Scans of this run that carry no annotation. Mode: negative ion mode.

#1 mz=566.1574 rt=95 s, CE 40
61.9872:100.0
300.9692:11.7
301.0127:13.5
470.6702:3.3

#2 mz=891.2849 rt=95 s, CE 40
204.2070:15.3
300.9998:100.0
710.0545:21.7
710.1681:15.9

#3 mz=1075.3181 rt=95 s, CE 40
133.0311:16.8
301.0011:100.0
710.0291:18.5
710.1485:22.5

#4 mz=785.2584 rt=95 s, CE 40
96.9601:31.9
158.9754:27.8
281.0935:73.1
300.9919:100.0
310.9775:23.5

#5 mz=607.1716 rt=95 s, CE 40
59.0126:65.4
78.9585:21.2
102.9567:49.3
103.0025:100.0
158.9267:21.8
216.0697:53.7
216.0967:74.4
300.9868:42.0
569.5349:15.9

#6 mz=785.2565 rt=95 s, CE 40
102.0426:40.4
205.8563:39.2
221.2225:40.4
228.1699:42.9
281.0912:68.1
300.9691:52.2
301.0041:100.0
676.2405:48.0
692.7886:43.8

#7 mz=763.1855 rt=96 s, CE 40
78.9579:36.2
96.9598:79.2
96.9692:57.7
213.2726:100.0
267.0199:5.4
274.9569:5.6
300.9731:16.3
301.0154:11.0
356.3211:4.9

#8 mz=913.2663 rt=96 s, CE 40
72.9716:15.8
96.9154:14.6
215.2722:26.8
300.9558:27.2
301.0055:100.0
449.2942:17.6
561.3571:19.4
604.8009:16.6
710.0925:17.2

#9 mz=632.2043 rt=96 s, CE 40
58.9057:9.0
118.1421:9.7
128.0339:100.0
198.0139:11.1
300.9881:69.3
301.0252:16.3
320.9780:12.8
475.3209:11.8
570.6458:14.0

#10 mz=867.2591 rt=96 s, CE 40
69.9657:19.6
136.0463:22.4
137.9896:26.8
256.8663:26.8
300.9849:100.0
565.0529:28.0
620.1061:22.9
710.2015:29.4

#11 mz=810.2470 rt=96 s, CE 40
215.1206:100.0
241.1463:9.1
300.9921:34.4
507.1114:8.6
629.7259:10.2
709.3168:8.9

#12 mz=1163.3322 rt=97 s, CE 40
213.2711:100.0
301.0009:89.3
461.3352:15.2
583.4412:16.3
659.1719:27.3
922.8177:17.7

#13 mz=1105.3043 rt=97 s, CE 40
85.8226:12.0
101.4802:11.8
158.5998:12.9
271.4055:11.4
300.9808:100.0
710.0976:32.9

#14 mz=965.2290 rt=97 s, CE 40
300.9731:100.0
301.0157:44.9
533.3168:16.2
711.9579:53.0

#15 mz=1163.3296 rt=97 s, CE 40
84.9296:12.4
133.0149:13.0
159.1561:12.9
300.9914:100.0
709.5742:21.0
709.6981:16.9

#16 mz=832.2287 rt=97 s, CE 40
213.8929:12.7
213.9179:100.0
301.0023:25.3
319.7454:6.9
328.0631:14.8
435.2730:7.4
596.5064:6.7
830.1909:7.1

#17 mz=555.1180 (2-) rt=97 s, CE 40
78.9584:11.7
87.0076:48.8
89.0237:7.6
122.9382:6.3
127.0009:13.3
151.0011:9.2
169.0131:9.0
212.9562:18.8
213.0013:100.0
213.3609:12.5
213.3992:49.9
213.4395:18.9
213.4693:9.3
221.4952:11.5
221.5172:14.3
300.9688:6.1
301.0071:12.3
319.3283:7.0
503.1661:12.8
555.1213:17.0
606.0856:16.3
735.4103:6.2

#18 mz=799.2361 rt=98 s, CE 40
61.0901:17.0
115.0035:49.0
116.8946:15.8
133.0128:100.0
241.2352:16.2
300.9729:37.3
301.0124:30.6
316.6962:18.5
562.4121:16.8
574.5916:18.2

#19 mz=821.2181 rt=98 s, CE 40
102.9780:25.3
115.0032:35.1
133.0145:83.8
159.0739:25.8
300.9712:100.0
301.0150:79.6
571.0343:29.0
709.9907:60.6

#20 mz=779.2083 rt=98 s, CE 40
89.0722:7.5
113.0946:6.9
115.9632:6.3
214.1282:9.5
214.1530:100.0
242.9381:7.6
290.1660:7.5
300.9725:16.6
301.0121:11.4
307.2703:6.4
416.3790:7.4
436.8766:6.9
505.0343:7.3
570.3279:7.2

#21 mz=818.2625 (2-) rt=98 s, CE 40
218.8273:33.7
221.4896:43.7
221.5105:64.8
300.9767:100.0
301.0273:34.9
818.2693:71.2

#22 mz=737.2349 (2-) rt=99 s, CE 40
135.2827:14.6
300.9950:100.0
482.7410:15.6
711.7025:24.0
1062.6849:16.5
1116.1904:16.6
1362.1332:20.9

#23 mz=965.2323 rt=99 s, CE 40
190.9758:17.4
300.9617:34.8
301.0039:100.0
709.6601:44.2

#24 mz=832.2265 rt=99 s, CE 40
91.0193:49.9
96.8994:50.4
140.9070:48.6
149.8252:54.1
300.9699:89.6
301.0069:100.0
328.0633:49.6
617.1776:46.1

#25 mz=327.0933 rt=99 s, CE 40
59.0131:11.0
71.0133:11.4
75.0076:32.3
85.0286:5.1
87.0081:5.5
89.0240:15.3
97.0294:4.3
191.0568:4.5
284.9576:5.0
301.0088:5.7
304.8606:3.9
313.1314:4.0
327.0934:100.0

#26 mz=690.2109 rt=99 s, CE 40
85.0670:19.7
139.9153:28.2
142.0509:36.8
180.7805:27.6
260.8057:25.9
300.9669:44.7
301.0084:100.0
497.4018:31.3

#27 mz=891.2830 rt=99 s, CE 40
301.0013:100.0
397.0738:16.0
406.6589:18.1
710.7710:32.2

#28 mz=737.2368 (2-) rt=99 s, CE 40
113.0232:24.9
300.9701:100.0
301.0135:80.0
307.4338:20.7
454.0406:23.5
710.7709:47.8
710.8969:22.2
975.6302:24.3
986.4878:22.2
1450.6469:25.6

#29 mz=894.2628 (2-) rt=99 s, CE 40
129.2215:7.9
145.1371:8.7
163.4075:7.7
214.2745:15.4
214.2991:100.0
300.9785:28.7
567.2270:7.5
698.8852:8.8
1384.9568:9.4

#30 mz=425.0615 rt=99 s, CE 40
71.0132:7.8
90.9705:8.9
118.9651:100.0
142.9658:16.9
146.9608:10.5
202.9868:73.5
245.0012:26.2
267.2259:8.5
300.9681:23.2
301.0098:27.2
341.1119:19.0
425.0673:24.3

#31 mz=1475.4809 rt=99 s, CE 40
123.8608:8.7
176.1039:8.3
300.9964:100.0
367.8107:9.7
510.3401:8.5
621.0659:9.4
711.8491:22.1
746.5878:10.7
1257.6365:10.7
1475.4952:54.3

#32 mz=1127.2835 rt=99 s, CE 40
149.8459:27.9
300.9585:88.6
301.0185:100.0
307.6939:23.5
623.1219:53.1
711.7183:32.9
911.8514:27.3
1051.6510:28.3

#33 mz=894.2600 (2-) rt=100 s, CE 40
155.4697:6.1
180.1808:6.6
195.3136:5.9
213.3678:22.4
213.3928:100.0
300.9857:35.6
400.6035:8.6
438.3851:7.5
1095.1890:7.8

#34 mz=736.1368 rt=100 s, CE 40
60.9471:18.3
278.8430:21.1
301.0063:100.0
369.1991:22.9
489.4445:20.5

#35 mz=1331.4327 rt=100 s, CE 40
124.9736:13.4
142.0108:12.8
262.0593:13.7
300.9940:100.0
709.4611:16.7
709.5908:31.5

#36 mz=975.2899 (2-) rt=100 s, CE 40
136.6404:16.7
143.1064:17.1
181.6294:16.5
215.2611:19.8
215.2865:61.0
215.3070:81.4
215.3275:38.7
215.3582:15.8
234.6799:17.6
300.9777:100.0
301.0287:28.6
322.7762:16.2
391.1922:15.5
445.4521:16.1
456.3390:19.0
709.7603:24.9

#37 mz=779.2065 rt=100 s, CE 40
271.1226:24.4
300.9683:93.3
301.0124:100.0
404.2659:22.8
420.6524:23.6
695.3852:27.3
710.0193:55.5

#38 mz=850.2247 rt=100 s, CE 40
300.9784:100.0
396.0158:20.1
650.1924:18.8
710.3972:30.1
710.5176:25.4
736.1264:20.6

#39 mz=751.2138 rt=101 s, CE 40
67.0278:6.6
85.9186:6.2
128.1541:7.6
300.9856:100.0
717.0872:30.8

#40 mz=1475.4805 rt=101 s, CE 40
282.8570:19.9
300.9607:41.9
301.0023:94.0
336.0165:20.6
474.0210:21.7
483.3095:22.1
710.8241:26.1
710.9465:31.0
862.7874:25.8
1475.4812:100.0

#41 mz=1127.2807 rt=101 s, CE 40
242.2259:21.4
300.9457:36.7
301.0018:100.0
602.0364:21.6
685.0241:20.6
711.9395:18.3
1094.2196:22.3

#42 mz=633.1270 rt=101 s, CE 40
57.1028:21.7
59.6963:17.8
62.4918:57.3
89.5409:23.6
90.8868:21.4
107.3977:24.0
115.4437:19.0
120.7683:18.7
189.3284:21.5
209.4446:24.4
300.9738:100.0
301.0167:48.3

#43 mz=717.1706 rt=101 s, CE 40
87.0085:54.2
140.1451:14.7
161.9216:16.9
213.0050:43.0
262.3156:15.3
272.2545:18.2
300.9708:100.0
301.0144:68.6
397.4402:16.4
520.5439:15.9
711.8224:58.5

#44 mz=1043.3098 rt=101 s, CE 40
300.9622:35.7
301.0063:100.0
333.4132:17.1
710.6983:23.9
710.8238:33.1

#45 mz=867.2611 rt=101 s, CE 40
89.0734:22.9
300.9615:55.2
301.0113:100.0
301.7598:21.2
321.3859:22.9
388.0208:22.1
710.6119:23.2

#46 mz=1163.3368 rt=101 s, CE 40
102.9016:18.0
157.0008:22.9
300.9767:100.0
301.0175:27.6
333.9498:18.4
336.3148:22.7
710.1603:43.1
820.8547:21.6
966.8964:22.8

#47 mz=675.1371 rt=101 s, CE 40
57.9148:10.6
133.0143:26.8
181.0022:11.6
263.0262:12.6
300.9865:100.0
393.0421:11.9
582.1681:11.0
635.5539:11.5
675.1372:15.3

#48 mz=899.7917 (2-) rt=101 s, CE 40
130.7806:30.7
195.4573:33.7
212.9633:39.4
221.5037:74.2
221.5246:52.2
237.9335:29.5
275.4344:30.0
300.9521:59.8
301.0132:100.0
335.0052:36.0
338.3040:30.2
528.1005:34.0
557.0802:35.6

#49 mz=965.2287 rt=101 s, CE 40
253.2194:15.2
300.9728:100.0
301.0156:49.0
496.8952:16.8
710.3410:26.3
710.4756:26.4

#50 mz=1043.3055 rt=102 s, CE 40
185.2394:18.9
268.1684:24.1
300.9811:100.0
366.0235:23.1
531.5201:24.0
1016.6918:22.4

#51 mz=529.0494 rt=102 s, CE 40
129.1244:24.5
133.0145:55.8
161.8678:25.6
186.9309:48.8
214.9291:24.7
228.0484:26.2
300.9677:55.9
301.0095:100.0
401.8403:30.7
459.2569:27.0
487.2235:25.0

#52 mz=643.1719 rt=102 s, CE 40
72.0986:16.4
263.1400:23.3
300.9807:100.0
384.7507:17.0
421.4562:18.6

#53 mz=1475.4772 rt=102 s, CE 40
242.8024:24.3
300.9675:63.2
301.0092:100.0
560.7257:25.9
710.4386:28.6
763.9865:30.3
1334.0341:26.6
1475.4762:60.8

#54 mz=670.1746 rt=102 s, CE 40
62.0401:17.0
160.8688:22.2
239.0961:18.7
300.9761:100.0
301.0168:45.1
553.9965:21.8

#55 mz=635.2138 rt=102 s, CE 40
73.0239:61.9
116.9677:59.9
148.8281:67.0
295.9944:78.2
300.9705:100.0
301.0237:98.9
301.8483:68.8
468.0161:85.2

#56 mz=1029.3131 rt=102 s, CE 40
144.1333:23.3
300.9684:77.0
301.0107:100.0
525.1483:53.5
608.7866:28.6
709.8126:49.7
824.9540:28.4

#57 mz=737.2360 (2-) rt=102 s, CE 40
106.9787:20.8
300.9717:77.4
301.0132:38.1
435.0861:22.6
710.9664:46.9
737.2341:100.0
897.6562:25.6
1169.7804:28.1

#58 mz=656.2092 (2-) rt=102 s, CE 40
92.3080:16.8
94.6864:18.5
126.8091:21.0
176.7256:18.2
179.0547:23.0
193.1568:17.0
228.0877:20.3
269.0674:19.0
300.9988:100.0
325.2810:19.0
350.8260:21.3
429.2490:18.1
710.6572:23.6
995.3484:21.1
1019.6639:22.4

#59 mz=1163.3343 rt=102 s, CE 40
98.1274:17.2
158.8938:21.5
203.9627:19.9
300.9992:100.0
384.0299:19.9
444.1704:24.5

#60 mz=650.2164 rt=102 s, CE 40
60.9315:31.6
146.0455:50.2
156.9705:29.2
270.8498:28.8
300.9480:33.8
301.0043:100.0
328.1718:31.2
464.9730:31.8
621.4772:40.5

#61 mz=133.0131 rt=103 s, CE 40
59.5065:54.0
62.4484:100.0
62.4515:74.0
70.9422:77.3
74.8925:66.2
81.0935:73.4

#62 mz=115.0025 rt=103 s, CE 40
51.2419:10.8
52.7083:9.7
65.1455:9.2
71.0127:100.0
82.4069:10.4
113.1035:10.6
115.0032:14.6

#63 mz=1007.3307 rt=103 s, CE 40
126.8571:9.5
161.0468:13.4
173.0858:12.9
300.9875:100.0
503.1704:49.8
710.0192:21.2
898.4281:12.9

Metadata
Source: Triticum aestivum
Mass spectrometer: Thermo Q Exactive HF-X Orbitrap
This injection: method: negative polarity, C18; extract: 80% methanol; material: grain; strain: Zhengmai 7698; chromatography: Reversed phase; Thermo Hypersil GOLD C18 (100 x 2.1mm, 1.9um); sample source: wheat grains
Dataset: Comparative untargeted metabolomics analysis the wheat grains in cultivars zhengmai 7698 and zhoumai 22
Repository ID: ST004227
